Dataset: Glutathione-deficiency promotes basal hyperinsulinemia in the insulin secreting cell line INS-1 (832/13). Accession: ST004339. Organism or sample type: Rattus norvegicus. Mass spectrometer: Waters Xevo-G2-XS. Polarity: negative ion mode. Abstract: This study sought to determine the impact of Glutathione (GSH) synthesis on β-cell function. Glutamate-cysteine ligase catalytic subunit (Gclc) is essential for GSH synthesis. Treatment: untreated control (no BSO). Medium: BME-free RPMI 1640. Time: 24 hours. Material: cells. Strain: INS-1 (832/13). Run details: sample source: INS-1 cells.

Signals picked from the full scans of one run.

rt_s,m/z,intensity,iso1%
57,900.671,1.5e5,45
57,902.686,1.2e5,39
58,143.108,2.5e6,10
58,309.205,2.5e5,13
59,283.263,1.9e5,-
66,293.176,9.4e4,15
67,342.087,8.5e4,-
68,134.046,7.5e5,5
69,78.917,1.2e5,-
69,80.916,1.6e5,-
69,296.083,1.7e5,-
82,122.974,1.4e5,-
85,212.074,7.2e5,-
86,166.049,1.8e5,-
96,296.081,9.4e4,-
96,134.046,5.0e5,-
100,242.174,9.6e4,11
103,235.121,1.6e5,-
121,509.289,2.5e5,20
132,772.532,8.0e4,51
133,792.556,2.8e5,38
133,866.592,2.7e5,42
133,868.607,2.0e5,37
133,794.570,1.9e5,35
133,852.578,1.7e5,45
133,854.591,1.4e5,36
133,748.528,2.2e5,46
133,864.579,1.1e5,44
134,746.514,1.6e5,53
134,766.540,5.5e5,36
134,840.577,4.9e5,40
134,826.562,2.8e5,42
135,722.510,2.4e5,43
136,788.530,2.3e5,37
136,842.590,1.3e5,35
136,844.606,2.8e5,39
136,770.570,2.5e5,38
136,830.592,1.8e5,38
136,768.554,1.5e5,32
136,764.524,3.4e5,34
137,816.577,3.5e5,39
137,802.562,2.2e5,37
137,818.591,4.6e5,35
137,742.542,3.1e5,34
137,762.511,2.9e5,36
137,804.578,2.9e5,36
137,744.557,3.8e5,36
138,738.508,1.7e5,35
138,790.555,6.5e5,36
138,776.546,3.6e5,35
139,716.527,5.0e5,31
143,118.041,1.9e5,-
150,134.047,1.9e6,6
155,685.530,8.9e4,32
160,312.099,3.3e5,-
160,311.096,1.7e5,-
160,314.095,8.4e4,-
162,464.315,8.6e4,22
163,509.286,1.8e5,20
166,528.308,3.3e5,20
166,462.297,8.1e4,21
166,578.301,2.8e5,23
166,560.331,1.3e5,-
167,508.339,4.3e5,19
167,558.327,6.2e5,19
167,436.281,2.3e5,16
168,556.316,8.0e5,21
168,506.324,7.0e5,22
170,554.303,1.9e5,21
170,504.308,1.8e5,21
171,885.549,8.0e5,-
171,834.528,1.1e5,-
171,530.301,1.1e6,19
171,480.308,1.0e6,21
171,883.538,9.9e5,46
172,886.555,2.7e5,27
172,881.520,1.5e5,45
172,162.042,1.0e6,6
172,524.278,3.1e5,21
172,528.290,2.8e5,18
172,526.291,8.1e4,24
173,857.521,5.3e5,39
174,500.279,4.7e5,20
175,859.530,9.0e4,29
175,478.293,3.3e5,19
178,558.326,1.1e5,22
178,508.339,8.9e4,21
179,506.324,1.6e5,23
179,556.317,1.6e5,23
179,452.278,1.5e5,19
180,198.954,1.2e5,-
181,480.309,2.7e5,20
181,530.301,2.7e5,19
185,258.922,8.8e4,-
185,480.308,8.3e4,-
185,139.985,2.0e6,-
185,141.980,1.5e5,3
188,885.549,6.1e5,38
188,883.538,4.6e5,44
189,857.521,3.1e5,41
193,298.070,8.0e4,9
198,352.130,1.1e5,17
201,267.073,1.2e5,-
201,130.888,1.2e5,8
201,128.890,8.9e4,-
202,448.308,8.4e5,23
203,240.190,1.8e5,1
203,239.188,9.8e4,-
205,314.208,3.8e5,12
205,152.001,1.2e6,3
205,166.017,7.5e5,-
205,289.151,3.7e5,-
205,288.146,2.2e5,-
205,196.028,1.8e5,5
205,201.071,8.2e4,9
205,245.060,3.8e5,8
205,279.101,1.6e5,10
206,198.954,1.2e5,-
206,258.922,1.8e5,-
207,443.254,1.4e5,22
212,190.037,8.2e5,6
212,252.156,8.1e5,-
212,251.152,3.9e5,-
212,241.118,8.7e4,-
213,134.046,1.2e5,5
216,187.042,2.8e5,5
226,245.060,1.5e5,9
229,212.074,5.8e5,-
230,619.288,1.0e5,25
236,526.165,4.0e5,22
239,164.072,3.1e6,14
239,147.043,5.3e5,7
241,203.082,1.7e6,10
243,367.106,1.1e5,12
245,130.089,3.0e6,11
245,130.350,8.4e4,-
246,251.071,1.0e5,-
253,153.065,8.0e4,7
254,134.046,1.1e5,-
255,131.089,2.7e5,5
255,283.163,2.1e5,11
256,299.139,3.1e6,17
256,130.088,2.7e6,-
256,637.240,3.9e5,19
256,552.150,1.3e5,16
256,806.289,1.1e5,28
256,566.166,2.1e5,16
256,735.217,9.3e4,23
257,214.049,2.2e5,7
257,228.063,7.3e5,7
257,495.090,1.1e5,14
258,424.017,1.6e5,10
259,521.996,1.1e5,11
260,218.103,1.2e5,8
263,338.928,7.5e5,5
263,436.906,5.1e5,6
263,534.885,2.5e5,8
263,142.975,2.2e5,3
263,730.838,1.8e5,12
263,828.817,9.3e4,15
263,352.946,2.8e6,6
263,156.991,1.8e6,3
263,254.967,8.2e5,5
263,882.767,1.0e5,14
263,450.922,1.9e6,6
263,646.875,8.2e5,10
263,548.898,7.5e5,7
263,632.860,3.6e5,9
263,744.854,3.5e5,11
263,842.833,1.5e5,14
263,240.952,1.4e5,4
263,451.135,8.7e4,-
264,539.951,1.0e5,11
264,441.975,1.1e5,10
264,246.020,2.6e5,7
266,148.043,3.5e5,5
267,317.093,1.2e5,10
267,335.049,3.6e5,9
269,134.046,1.1e5,5
275,367.106,7.3e5,10
275,366.109,1.4e5,-
275,271.003,1.0e5,5
276,451.139,1.3e5,15
277,124.008,2.4e6,-
277,126.003,1.3e5,2
277,79.956,1.2e5,-
278,286.976,9.6e5,5
278,383.067,1.6e5,-
279,279.043,4.0e5,-
279,156.990,8.3e4,4
280,214.049,2.5e5,6
280,200.033,8.1e4,-
280,524.116,8.1e4,15
280,271.107,2.7e6,10
280,581.176,1.1e5,17
280,255.133,9.4e4,10
280,116.071,1.7e6,4
281,335.102,6.4e5,11
281,218.022,2.4e5,7
281,278.042,1.9e5,-
281,180.066,2.8e6,10
281,437.051,2.8e5,14
281,343.036,2.2e5,10
282,399.097,1.3e6,15
282,360.129,4.3e5,12
282,179.054,1.2e5,-
285,383.066,1.7e5,14
286,367.106,2.0e6,12
286,259.119,8.2e5,11
286,366.109,4.7e5,-
286,215.033,9.1e4,-
286,326.125,8.7e5,12
286,282.134,2.8e5,12
286,206.081,2.4e5,10
287,308.097,1.3e5,11
287,307.084,9.5e4,-
289,128.038,3.3e6,-
289,128.148,4.5e5,-
289,129.037,3.2e5,9
289,295.034,3.0e5,8
289,128.296,1.2e5,-
289,279.060,1.4e6,9
291,388.117,3.5e5,11
292,530.235,2.9e5,16
292,513.146,3.7e5,14
294,238.100,5.5e6,-
294,237.447,1.7e6,-
294,475.191,1.1e6,15
294,240.092,8.0e5,27
294,239.236,6.9e5,-
294,240.231,2.0e5,-
294,241.888,1.4e5,-
294,239.378,9.8e4,-
294,240.860,9.5e4,-
295,238.246,1.5e6,-
295,237.254,6.0e6,-
295,239.090,3.8e6,-
295,302.036,9.0e4,7
296,497.176,5.0e6,-
296,498.176,2.8e6,-
296,499.171,2.1e6,14
296,757.254,1.4e6,22
296,497.396,1.1e6,17
296,1017.337,8.3e5,33
296,497.685,3.1e5,42
296,498.503,2.8e5,-
296,498.791,2.1e5,-
296,839.259,4.1e5,23
296,1099.340,9.8e4,35
296,259.073,9.6e4,-
296,305.078,1.8e6,7
296,579.176,7.3e5,15
296,661.179,6.8e5,17
296,921.261,1.7e5,28
296,1003.265,8.3e4,29
297,319.095,4.4e6,13
297,483.099,1.5e6,10
297,401.095,1.0e6,9
297,743.181,3.8e5,20
297,319.420,9.7e4,-
297,565.105,1.3e6,12
297,647.107,6.9e5,14
297,729.111,5.0e5,15
298,811.115,3.8e5,18
298,893.117,2.8e5,22
298,975.121,1.3e5,24
298,127.001,1.7e5,3
299,724.983,9.2e4,14
300,373.011,1.3e6,-
300,291.007,8.1e5,6
300,209.004,1.8e5,-
300,970.995,1.6e5,-
300,1052.998,1.5e5,22
300,1135.003,1.2e5,-
302,305.023,5.7e6,-
303,305.340,1.2e5,-
304,619.021,2.9e6,9
304,701.024,2.8e6,11
304,537.016,2.2e6,8
304,455.014,1.5e6,7
304,783.027,1.4e6,13
304,687.007,4.5e5,11
304,605.003,3.9e5,11
304,522.999,3.0e5,9
304,769.010,2.6e5,14
304,851.016,1.8e5,16
304,440.997,1.6e5,8
304,933.019,1.6e5,17
304,358.994,1.2e5,8
304,1015.022,1.1e5,23
304,619.271,1.1e5,-
304,701.290,1.0e5,3
304,1097.027,8.6e4,24
304,672.991,8.6e4,12
304,537.250,8.4e4,-
304,374.013,8.4e4,-
304,276.991,8.3e4,-
306,865.032,9.0e5,-
306,947.034,7.7e5,-
308,866.034,1.4e5,-
309,471.033,1.2e5,-
310,469.528,9.3e4,-
310,387.025,7.8e6,8
310,223.020,1.4e6,-
310,470.033,7.9e5,-
310,469.248,4.6e5,-
310,306.027,3.5e5,17
310,553.036,2.0e5,-
310,551.463,2.0e5,-
310,633.499,1.9e5,-
310,1150.022,8.0e4,-
311,305.200,2.8e5,-
311,1111.043,4.1e5,-
311,1193.044,3.2e5,25
312,948.037,1.4e5,-
312,715.042,1.1e7,-
312,551.034,9.7e6,-
312,469.030,8.8e6,-
312,387.224,4.1e5,-
312,715.531,1.9e5,-
312,387.387,1.8e5,-
313,633.036,1.0e7,-
313,798.047,9.3e5,24
313,1029.039,5.7e5,20
313,797.328,2.7e5,-
313,1112.045,9.4e4,-
313,1043.058,2.3e6,19
313,716.044,1.6e6,22
313,633.615,1.4e5,23
314,1125.057,1.6e6,21
314,633.288,5.9e5,-
314,797.042,6.1e6,-
314,879.048,4.0e6,17
314,961.051,3.3e6,18
314,634.040,1.5e6,19
314,552.035,1.1e6,-
314,715.311,6.3e5,-
314,551.270,5.4e5,-
314,469.426,1.9e5,-
314,879.346,1.8e5,-
314,961.363,1.3e5,-
314,715.655,1.3e5,34
314,551.573,1.2e5,52
314,1043.381,8.1e4,-
314,1149.020,3.3e5,-
315,1067.015,4.4e5,19
315,985.012,4.9e5,17
315,903.007,4.6e5,17
316,821.004,4.2e5,15
316,141.016,2.1e6,3
316,739.001,3.5e5,13
316,656.996,2.4e5,12
316,888.994,1.5e5,18
316,806.989,1.4e5,15
316,574.995,1.3e5,10
317,724.985,1.2e5,13
325,237.090,5.4e5,8
329,200.053,1.3e5,6
330,259.090,9.4e5,7
330,118.049,3.6e5,3
330,241.009,9.3e4,6
332,245.044,1.4e6,6
333,124.006,9.4e4,3
334,286.061,1.9e6,8
334,196.028,1.4e5,5
335,367.060,1.4e5,10
335,172.035,1.3e5,11
338,195.052,1.5e6,5
340,216.097,2.0e5,7
345,166.017,1.7e6,4
345,595.112,7.3e5,13
345,287.063,5.4e5,-
345,286.231,3.1e5,12
345,288.059,2.7e5,5
345,368.062,8.9e4,10
347,193.063,1.2e5,6
351,145.063,3.1e6,9
351,313.113,2.5e6,11
351,127.051,1.3e6,-
351,265.083,5.4e5,9
351,237.090,3.3e5,7
351,128.036,3.2e5,4
351,109.038,1.2e5,5
353,272.086,8.2e4,9
355,299.096,1.1e5,9
356,154.060,1.6e5,6
356,322.113,1.2e5,11
357,358.123,1.0e5,13
359,190.071,1.2e5,6
359,122.072,1.8e5,6
361,313.113,9.7e4,10
361,423.166,1.6e5,12
362,242.082,2.8e6,9
362,316.116,1.7e6,8
362,302.099,3.4e5,8
362,428.108,1.7e5,8
362,171.006,1.1e5,3
362,256.096,1.6e5,7
363,280.105,1.6e6,9
363,160.059,6.1e5,5
